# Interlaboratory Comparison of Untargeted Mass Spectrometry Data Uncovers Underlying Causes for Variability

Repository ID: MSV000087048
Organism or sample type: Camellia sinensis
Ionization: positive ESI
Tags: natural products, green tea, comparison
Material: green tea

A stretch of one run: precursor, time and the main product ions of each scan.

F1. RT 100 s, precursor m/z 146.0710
strong (>30%): 118.066
medium (5-30%): 91.055 119.070

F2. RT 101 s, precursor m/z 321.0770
strong (>30%): 139.040 183.030 275.056
medium (5-30%): 125.024 140.043 150.031 151.040 155.035 167.034 229.050 247.060 257.045 303.050 305.065

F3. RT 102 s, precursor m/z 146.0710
strong (>30%): 118.066
medium (5-30%): 89.940 91.055 96.962 103.956 105.955 112.956 119.049 119.067 134.920
weak (<5%): 117.068

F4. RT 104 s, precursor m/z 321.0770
strong (>30%): 139.040 305.066
medium (5-30%): 127.039 140.043 151.039 153.019 155.035 277.071 306.070
weak (<5%): 183.029 275.056 287.055

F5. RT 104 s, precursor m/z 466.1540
strong (>30%): 139.040
medium (5-30%): 151.040 163.038 181.050 289.071 307.081 319.081
weak (<5%): 140.043 169.049

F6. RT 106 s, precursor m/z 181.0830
strong (>30%): 97.969 124.051
medium (5-30%): 125.055 141.958
weak (<5%): 113.964

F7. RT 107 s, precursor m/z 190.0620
strong (>30%): 144.045 172.040
medium (5-30%): 145.049 150.952 162.056 175.041
weak (<5%): 173.044

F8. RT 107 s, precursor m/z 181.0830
strong (>30%): 97.969 124.051 141.958
medium (5-30%): 95.973 98.961 98.971 100.933 113.965 163.040 165.022
weak (<5%): 139.002 142.959 151.038

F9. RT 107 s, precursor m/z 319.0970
strong (>30%): 139.040 151.040
medium (5-30%): 152.043 163.040 169.050 181.050 189.054 208.989 233.081 259.062 269.046 301.073 303.049 305.062

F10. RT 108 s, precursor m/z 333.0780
strong (>30%): 153.019 163.040 181.050
medium (5-30%): 139.040 154.022 164.044 165.053 182.055 247.056 250.882 303.049

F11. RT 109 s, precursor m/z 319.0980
strong (>30%): 139.039 151.040
medium (5-30%): 153.055 163.040 164.075 179.030 181.049 193.052 231.065 233.081 236.002 259.059 301.071 303.053

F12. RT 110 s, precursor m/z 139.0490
strong (>30%): 98.962 121.029
medium (5-30%): 65.038 93.034 95.049 97.970 98.986 100.957 102.014 111.046 122.033
weak (<5%): 80.976 115.056 125.024

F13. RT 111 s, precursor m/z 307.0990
strong (>30%): 139.039 169.068 307.099
medium (5-30%): 123.044 140.043 145.048 151.041 163.040 180.965 181.050 221.984 229.054 230.915 247.059

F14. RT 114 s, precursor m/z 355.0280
strong (>30%): 139.040 313.084 317.984
medium (5-30%): 103.077 140.034 145.051 150.065 174.053 179.036 261.073 314.999 316.004 318.993 337.006

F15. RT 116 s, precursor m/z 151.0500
strong (>30%): 113.965 123.045 133.030
medium (5-30%): 72.937 77.038 95.049 107.050 124.048 125.061 135.044
weak (<5%): 134.033

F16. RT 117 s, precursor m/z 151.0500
strong (>30%): 72.938 113.964 123.044 133.029
medium (5-30%): 77.039 95.049 107.049 111.968 124.047 125.062 135.045
weak (<5%): 70.941 105.036

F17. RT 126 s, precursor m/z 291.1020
strong (>30%): 123.045 139.040
medium (5-30%): 140.043 147.045 165.056 207.066

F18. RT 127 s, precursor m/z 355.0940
strong (>30%): 139.039 163.041 163.066 192.104 193.047 261.073 311.129 314.997
medium (5-30%): 123.042 153.018 205.048 216.977 231.030 253.016

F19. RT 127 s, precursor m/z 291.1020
strong (>30%): 139.040
medium (5-30%): 123.045 140.043 147.045 165.055 167.034 207.065 233.044 275.056

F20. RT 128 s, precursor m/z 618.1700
strong (>30%): 301.071 319.082 471.093
medium (5-30%): 151.040 163.040 302.074 320.084 321.062 472.096
weak (<5%): 473.098

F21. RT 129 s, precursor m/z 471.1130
strong (>30%): 151.040 153.019 163.040 301.070 303.049 310.051 311.058 319.081
medium (5-30%): 139.040 257.044 259.058 275.056 312.060 320.084

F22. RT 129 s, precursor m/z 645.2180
strong (>30%): 175.109
medium (5-30%): 158.082 176.111 195.088 301.070 319.082 471.093 472.095

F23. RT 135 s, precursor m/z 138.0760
strong (>30%): 83.060 110.072
medium (5-30%): 69.045 98.962 98.985 109.039 111.056 111.075 123.043
weak (<5%): 97.040 111.043

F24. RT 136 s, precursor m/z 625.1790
strong (>30%): 289.070 319.081
medium (5-30%): 139.040 151.039 195.087 290.073 301.071 307.081 320.085 439.102 457.113
weak (<5%): 308.084 458.115

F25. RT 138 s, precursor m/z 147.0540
strong (>30%): 91.055 119.050
medium (5-30%): 120.053

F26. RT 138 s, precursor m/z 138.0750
strong (>30%): 98.962 110.072
medium (5-30%): 69.046 83.061 95.048 97.970 98.984 100.959 109.040 111.044 111.054 111.075 121.030 123.045

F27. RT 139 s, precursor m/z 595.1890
strong (>30%): 427.102 457.113 559.144 577.155
medium (5-30%): 379.081 409.091 433.112 439.103 458.116 475.124 481.112 499.123 511.124 541.135

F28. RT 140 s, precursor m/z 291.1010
strong (>30%): 123.045 139.040
medium (5-30%): 140.042 147.046 151.040 165.056 207.067 231.066 259.060 277.070
weak (<5%): 163.040 208.955 233.079 249.076

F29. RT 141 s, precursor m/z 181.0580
strong (>30%): 97.969 141.960
medium (5-30%): 95.974 98.961 98.972 100.933 113.965 140.964 163.041 165.018
weak (<5%): 100.957 107.050 123.043

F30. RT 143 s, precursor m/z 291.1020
strong (>30%): 123.045 139.040
medium (5-30%): 139.075 140.043 147.045 165.056 207.066

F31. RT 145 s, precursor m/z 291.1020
strong (>30%): 123.045 139.040
medium (5-30%): 140.044 147.045 165.056 207.066

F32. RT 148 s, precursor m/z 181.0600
strong (>30%): 97.969
medium (5-30%): 95.973 98.962 98.983 100.933 113.964 139.040 141.959 163.035 165.017
weak (<5%): 135.044 163.046 166.050

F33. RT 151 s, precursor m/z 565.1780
strong (>30%): 379.082 397.092 409.092 427.103 445.111 457.112 469.113 481.113 493.113 499.124 511.124 529.135 547.145
medium (5-30%): 512.127

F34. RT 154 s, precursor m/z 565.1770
strong (>30%): 379.081 409.092 427.102 481.112 499.123 511.124 529.134 547.145
medium (5-30%): 391.081 428.106 445.108 457.112 493.113 512.126

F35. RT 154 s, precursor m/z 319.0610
strong (>30%): 147.044 175.107
medium (5-30%): 129.103 139.040 148.049 151.038 153.019 157.097 159.062 165.018 169.067 273.039 275.054 301.035

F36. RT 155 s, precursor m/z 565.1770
strong (>30%): 379.081 397.092 409.091 427.101 445.112 451.102 457.111 469.112 481.113 493.113 499.124 511.122 529.133 547.144

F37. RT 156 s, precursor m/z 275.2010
strong (>30%): 128.119 131.050 201.139 202.123 219.150 244.143 258.160
medium (5-30%): 114.104 129.103 144.082 163.039 192.959 193.929 203.127

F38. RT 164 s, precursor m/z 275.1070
strong (>30%): 139.040
medium (5-30%): 107.050 125.024 140.043 149.060 191.071

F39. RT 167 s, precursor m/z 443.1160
strong (>30%): 139.039 337.071 379.081 391.082 409.092 427.103
medium (5-30%): 287.055 307.059 325.068 355.074 360.998 405.077 407.077 425.086

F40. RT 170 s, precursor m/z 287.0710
strong (>30%): 123.045 135.045 139.040
medium (5-30%): 127.042 151.039 163.040 205.052 206.940 207.066 208.976 231.067 247.061 261.077 271.060

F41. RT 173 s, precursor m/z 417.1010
strong (>30%): 153.019
medium (5-30%): 123.046 139.040 201.006 247.061 249.072 257.080 287.057 288.059 317.052 330.113 338.076 355.106 381.069

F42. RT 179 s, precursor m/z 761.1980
strong (>30%): 123.045 139.040 285.077 289.071 301.071 303.086 319.082
medium (5-30%): 151.040 307.083 320.086 423.108 439.101 457.113 593.126

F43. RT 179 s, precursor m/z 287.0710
strong (>30%): 121.030 139.040 153.019 163.040 196.134
medium (5-30%): 123.044 140.042 151.040 158.081 165.055 205.051 242.140
weak (<5%): 197.138 271.061

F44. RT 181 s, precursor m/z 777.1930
strong (>30%): 289.071 301.070 319.082 439.101 457.114
medium (5-30%): 139.039 302.075 307.082 320.084 440.106 459.099 471.093 609.124 610.126

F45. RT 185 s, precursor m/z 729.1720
strong (>30%): 139.039 407.077 439.102 559.121 577.133
medium (5-30%): 153.018 391.075 408.082 419.077 421.092 425.087 437.088 440.102 578.132

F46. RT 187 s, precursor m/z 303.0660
strong (>30%): 139.039 153.019 231.066 246.086 259.061 265.087
medium (5-30%): 123.045 137.028 149.024 151.038 181.051 224.093 259.086 288.123

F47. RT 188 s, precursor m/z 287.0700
strong (>30%): 139.039 163.075 227.107 255.102
medium (5-30%): 123.047 137.061 147.044 151.074 151.083 153.019 163.039 165.055 165.090 195.081

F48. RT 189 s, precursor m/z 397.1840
strong (>30%): 137.061 273.113 351.123 354.146 379.154
medium (5-30%): 151.077 161.061 213.092 243.103 274.115 308.105 335.127 349.145 355.150

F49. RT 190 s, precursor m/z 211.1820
strong (>30%): 107.086 109.029 109.101 119.088 127.039 128.950 133.103 135.117 153.020 175.150 193.157
medium (5-30%): 95.086 96.962 136.120

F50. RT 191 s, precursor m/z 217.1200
strong (>30%): 177.092
medium (5-30%): 111.045 155.071 173.081
weak (<5%): 189.092

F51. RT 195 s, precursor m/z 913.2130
strong (>30%): 123.045 139.040 285.075 289.071 301.071 439.103 471.092
medium (5-30%): 151.040 163.039 273.075 423.107 455.097 593.128 609.123

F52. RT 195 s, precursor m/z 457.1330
strong (>30%): 123.045 139.040 167.035
medium (5-30%): 124.049 140.043 151.040 168.038 273.076

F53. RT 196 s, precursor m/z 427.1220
strong (>30%): 107.050 139.040 153.019
medium (5-30%): 108.053 140.043 149.060 151.040 257.081 275.092

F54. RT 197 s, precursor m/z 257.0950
strong (>30%): 107.050 136.931 219.098
medium (5-30%): 108.053 131.050 163.040 220.105 229.087 239.072 255.067
weak (<5%): 111.008

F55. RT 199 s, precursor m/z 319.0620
strong (>30%): 91.055 137.066 139.038 139.112 140.043 147.047 153.017 259.059 275.057 276.080 279.030 279.980 281.072 305.077

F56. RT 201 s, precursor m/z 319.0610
strong (>30%): 137.062 217.051 263.060 279.032
medium (5-30%): 98.978 139.040 151.041 163.038 173.023 177.038 183.034 192.048 201.082 263.072

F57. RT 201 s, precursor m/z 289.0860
strong (>30%): 139.040
medium (5-30%): 123.043 140.043 151.039 163.040 179.071 205.050
weak (<5%): 201.079

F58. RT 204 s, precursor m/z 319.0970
strong (>30%): 167.035
medium (5-30%): 123.045 147.044 165.056 168.038

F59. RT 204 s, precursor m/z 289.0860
strong (>30%): 139.040 205.051
medium (5-30%): 140.044 151.039 163.040 179.072 247.061 271.062
weak (<5%): 111.009 206.054

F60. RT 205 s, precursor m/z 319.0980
strong (>30%): 167.035
medium (5-30%): 123.045 131.050 147.045 165.054 168.038 177.057 319.098
weak (<5%): 163.040

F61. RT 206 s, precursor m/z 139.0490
strong (>30%): 98.963 98.985 102.015 121.030
medium (5-30%): 65.040 80.974 93.036 99.963 100.958 111.046 115.054 122.034
weak (<5%): 110.069 120.043

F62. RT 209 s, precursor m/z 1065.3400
strong (>30%): 147.045 309.097 449.108
medium (5-30%): 85.029 129.055 145.051 291.087 303.050 310.100 450.113 455.155
weak (<5%): 163.060

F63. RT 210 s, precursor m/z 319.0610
strong (>30%): 139.039 145.031 147.043 153.018 167.038 177.056 198.087 206.999 233.012 273.041 301.003
medium (5-30%): 176.985 189.020 289.072

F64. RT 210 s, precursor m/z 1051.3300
strong (>30%): 147.045 303.051 309.097
medium (5-30%): 145.050 279.088 291.086 304.053 310.100 441.139 455.156
weak (<5%): 85.029 163.061 442.141

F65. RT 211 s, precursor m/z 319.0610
strong (>30%): 151.041 283.131 284.141
medium (5-30%): 139.041 147.045 153.018 165.018 167.033 233.009 257.047 275.055 283.146 289.095 301.132

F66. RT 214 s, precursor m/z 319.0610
strong (>30%): 139.040 145.098 151.039 153.017 161.101 163.038 163.114 167.034 218.993 266.099 273.041 275.094 283.135 301.141

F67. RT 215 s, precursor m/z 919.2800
strong (>30%): 147.045 303.050 309.097
medium (5-30%): 85.029 127.040 145.051 163.062 291.087 304.053 310.101 455.156
weak (<5%): 129.055 148.048

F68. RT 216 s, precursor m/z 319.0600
strong (>30%): 167.035
medium (5-30%): 123.044 147.046 165.056 168.038 179.034 197.047 259.079

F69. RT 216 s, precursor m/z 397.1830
strong (>30%): 137.060 273.112 354.146
medium (5-30%): 151.076 213.092 243.102 274.116 335.128 336.134 349.143 351.122 355.150 367.153 379.154

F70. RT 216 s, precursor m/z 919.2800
strong (>30%): 147.046 303.050 309.098
medium (5-30%): 85.029 127.040 145.049 163.061 291.086 304.056 310.101 455.156
weak (<5%): 147.068 273.096 293.098

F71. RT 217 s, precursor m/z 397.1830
strong (>30%): 137.060 273.111 351.123 354.146
medium (5-30%): 151.076 213.092 243.102 274.117 335.126 349.144 353.138 355.150 367.156 379.155

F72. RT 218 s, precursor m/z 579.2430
strong (>30%): 139.040 443.097
medium (5-30%): 153.019 184.074 271.059 287.054 299.053 343.153 407.072 415.102 425.083 433.112 444.103 563.125

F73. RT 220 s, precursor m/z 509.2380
strong (>30%): 137.060 189.092 207.102 297.111 311.126 337.142 355.156
medium (5-30%): 151.075 161.060 175.077 195.100 208.105 285.112 367.154

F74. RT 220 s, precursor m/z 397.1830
strong (>30%): 137.059 243.101 273.112 351.125 354.148 379.154
medium (5-30%): 151.077 213.091 274.116 308.103 335.128 353.137 355.149 383.149

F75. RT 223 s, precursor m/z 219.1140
strong (>30%): 189.092 201.091
medium (5-30%): 131.087 135.117 136.931 141.072 157.065 159.081 169.067 174.069 175.075 190.095 191.104 203.180

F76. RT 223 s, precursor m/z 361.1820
strong (>30%): 167.071 181.087 189.092 285.112 315.120 317.139 333.061
medium (5-30%): 139.042 165.092 177.092 197.045 283.099 303.158 343.155

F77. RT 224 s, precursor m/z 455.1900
strong (>30%): 139.040 289.071
medium (5-30%): 121.102 140.043 151.040 163.040 205.050 231.102 290.075 301.071
weak (<5%): 93.071 153.018 287.129 385.073

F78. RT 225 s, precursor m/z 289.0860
strong (>30%): 139.039
medium (5-30%): 111.009 123.044 140.043 147.045 163.041 179.071 205.049 228.111 256.106

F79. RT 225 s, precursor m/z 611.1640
strong (>30%): 147.045 303.050
medium (5-30%): 148.048 291.086 304.055 309.096

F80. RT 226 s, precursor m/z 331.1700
strong (>30%): 137.060 151.077 189.091 227.106 250.880 255.102 285.111 287.128
medium (5-30%): 149.060 163.074 223.076 253.083 288.129 313.140

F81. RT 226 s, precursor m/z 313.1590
strong (>30%): 136.933 137.062 151.077 153.018 189.090 234.909 265.087 297.055 297.112
medium (5-30%): 139.039 152.079 249.090 281.118 298.117

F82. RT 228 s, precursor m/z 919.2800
strong (>30%): 147.045 303.050 309.096
medium (5-30%): 85.029 127.039 145.047 148.047 163.064 291.085 291.107 301.072 304.057 310.101
weak (<5%): 292.091

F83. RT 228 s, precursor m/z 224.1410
strong (>30%): 93.071 165.056
medium (5-30%): 79.055 97.970 101.949 119.050 121.066 141.961 166.058
weak (<5%): 99.044 167.073

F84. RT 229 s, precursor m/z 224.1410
strong (>30%): 93.070 121.064 165.055
medium (5-30%): 79.054 97.969 101.950 141.958 166.059
weak (<5%): 182.960

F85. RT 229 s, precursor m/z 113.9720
strong (>30%): 65.036 77.039 89.040 91.055
medium (5-30%): 58.068 59.074 71.052 72.930 72.939 75.013 95.049 96.014 98.991

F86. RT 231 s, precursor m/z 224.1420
strong (>30%): 93.071 121.066 165.055
medium (5-30%): 79.055 97.969 101.950 141.960 166.058 182.960
weak (<5%): 60.082 167.067

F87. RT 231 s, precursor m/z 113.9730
strong (>30%): 58.064 77.037 91.056
medium (5-30%): 59.072 69.072 73.940 86.095 87.029 88.074 90.051 91.010 91.935 97.042 113.970

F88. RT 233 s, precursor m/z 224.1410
strong (>30%): 93.070 121.065 163.074 165.055
medium (5-30%): 79.054 97.969 101.951 125.099 141.959 166.059
weak (<5%): 58.066 164.080

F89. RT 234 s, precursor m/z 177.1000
strong (>30%): 69.045 96.055 98.962 123.067
medium (5-30%): 95.088 107.086 119.087 121.066 121.101 145.031 147.044 148.064 149.066 150.076

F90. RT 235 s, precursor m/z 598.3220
strong (>30%): 184.074
medium (5-30%): 185.077

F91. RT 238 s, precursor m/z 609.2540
strong (>30%): 139.040 147.046 177.055 303.049 304.054 319.049 385.132 387.151 413.151 417.153
medium (5-30%): 355.065 413.213 583.219 591.138
